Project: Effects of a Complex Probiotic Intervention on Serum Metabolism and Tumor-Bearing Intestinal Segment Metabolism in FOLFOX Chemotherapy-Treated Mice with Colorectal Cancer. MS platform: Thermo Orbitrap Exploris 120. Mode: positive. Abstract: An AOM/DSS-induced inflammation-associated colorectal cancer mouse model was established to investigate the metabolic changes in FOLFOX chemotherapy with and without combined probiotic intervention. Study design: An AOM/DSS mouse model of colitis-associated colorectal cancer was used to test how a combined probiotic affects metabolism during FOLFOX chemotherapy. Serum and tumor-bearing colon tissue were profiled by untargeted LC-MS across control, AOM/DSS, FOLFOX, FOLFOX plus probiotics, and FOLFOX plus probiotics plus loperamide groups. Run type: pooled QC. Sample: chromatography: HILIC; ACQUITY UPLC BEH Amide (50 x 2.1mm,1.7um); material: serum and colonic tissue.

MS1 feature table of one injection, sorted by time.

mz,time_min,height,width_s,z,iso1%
444.332,0.81,4.0e5,7,-,-
267.108,0.81,2.9e5,5,-,-
545.272,0.81,2.7e5,8,-,-
341.211,0.81,2.6e5,5,-,-
703.575,0.82,3.1e6,22,1,47
344.212,0.82,1.8e6,7,1,26
416.300,0.82,1.1e6,19,1,25
286.310,0.82,8.1e5,11,-,-
149.071,0.82,7.0e5,22,-,-
426.358,0.82,6.0e5,15,-,-
140.118,0.82,5.5e5,26,-,-
231.058,0.82,4.2e5,26,-,-
423.274,0.82,3.8e5,10,-,-
412.269,0.82,3.3e5,8,-,-
349.154,0.82,2.9e5,9,-,-
199.080,0.83,1.3e6,6,-,-
145.072,0.83,7.9e5,5,-,-
248.124,0.83,5.5e5,7,-,-
215.054,0.83,5.0e5,4,-,-
531.309,0.83,3.1e5,17,-,-
776.582,0.83,2.9e5,12,-,-
73.040,0.83,2.8e5,7,-,-
414.285,0.83,2.5e5,9,-,-
433.198,0.83,2.5e5,7,-,-
116.045,0.83,2.5e5,4,-,-
218.092,0.84,2.5e5,21,-,-
175.082,0.85,1.3e6,5,-,-
197.064,0.85,1.1e6,5,-,-
388.269,0.85,5.3e5,17,1,27
417.225,0.85,3.6e5,6,-,-
103.050,0.85,3.5e5,5,-,-
213.038,0.85,2.9e5,3,-,-
235.119,0.86,1.2e6,7,1,11
180.087,0.86,1.1e6,6,-,-
191.081,0.86,5.4e5,21,-,-
303.166,0.86,3.6e5,4,-,-
214.253,0.86,3.3e5,15,-,-
165.051,0.88,2.2e6,21,-,-
326.088,0.88,8.7e5,5,-,-
409.199,0.88,5.5e5,16,-,-
302.305,0.88,5.3e5,7,-,-
355.248,0.88,4.7e5,9,-,-
290.134,0.88,4.4e5,7,-,-
449.266,0.88,4.2e5,13,-,-
258.144,0.88,4.2e5,3,-,-
129.066,0.88,3.8e5,25,-,-
167.048,0.88,3.5e5,22,-,-
333.263,0.88,2.8e5,4,-,-
128.082,0.88,2.8e5,18,-,-
279.232,0.88,2.4e5,3,-,-
678.470,0.89,1.8e6,17,1,39
467.277,0.89,1.5e6,14,1,26
260.160,0.89,1.2e6,3,-,-
393.225,0.89,9.3e5,15,1,26
377.230,0.89,7.0e5,4,-,-
704.485,0.89,5.6e5,13,1,48
702.471,0.89,5.3e5,14,1,42
331.197,0.89,4.9e5,3,-,-
690.470,0.89,4.8e5,16,1,47
313.273,0.89,4.4e5,13,-,-
319.227,0.89,4.1e5,3,-,-
361.208,0.89,3.1e5,15,-,-
104.070,0.89,3.0e5,6,-,-
297.242,0.89,2.9e5,4,-,-
301.216,0.89,2.8e5,3,-,-
518.324,0.89,2.7e5,18,-,-
445.288,0.89,2.4e5,13,-,-
718.500,0.89,2.3e5,13,-,-
485.287,0.90,2.5e6,14,1,24
676.455,0.90,1.1e6,15,-,-
566.332,0.90,1.0e6,3,1,34
357.278,0.90,1.0e6,3,-,-
313.154,0.90,9.7e5,7,1,23
823.548,0.90,8.7e5,4,-,-
830.650,0.90,5.8e5,3,-,-
410.326,0.90,5.5e5,3,-,-
438.358,0.90,4.5e5,3,-,-
516.233,0.90,3.9e5,3,-,-
300.289,0.90,3.8e5,4,-,-
700.454,0.90,3.5e5,17,1,45
530.345,0.90,3.3e5,11,-,-
142.035,0.90,3.1e5,19,-,-
340.130,0.90,3.0e5,5,-,-
95.060,0.90,3.0e5,7,-,-
282.279,0.90,2.6e5,7,-,-
877.580,0.90,2.5e5,3,-,-
520.303,0.90,2.5e5,15,-,-
201.087,0.91,3.1e6,3,1,9
335.221,0.91,1.7e6,6,1,22
262.139,0.91,1.7e6,5,-,-
317.211,0.91,1.3e6,5,1,27
125.038,0.91,1.0e6,3,-,-
240.095,0.91,7.2e5,5,-,-
371.229,0.91,6.3e5,15,-,-
523.243,0.91,5.6e5,12,1,31
122.081,0.91,5.6e5,21,-,-
256.069,0.91,5.1e5,6,-,-
273.090,0.91,4.7e5,4,-,-
104.992,0.91,3.4e5,19,-,-
356.104,0.91,3.4e5,5,-,-
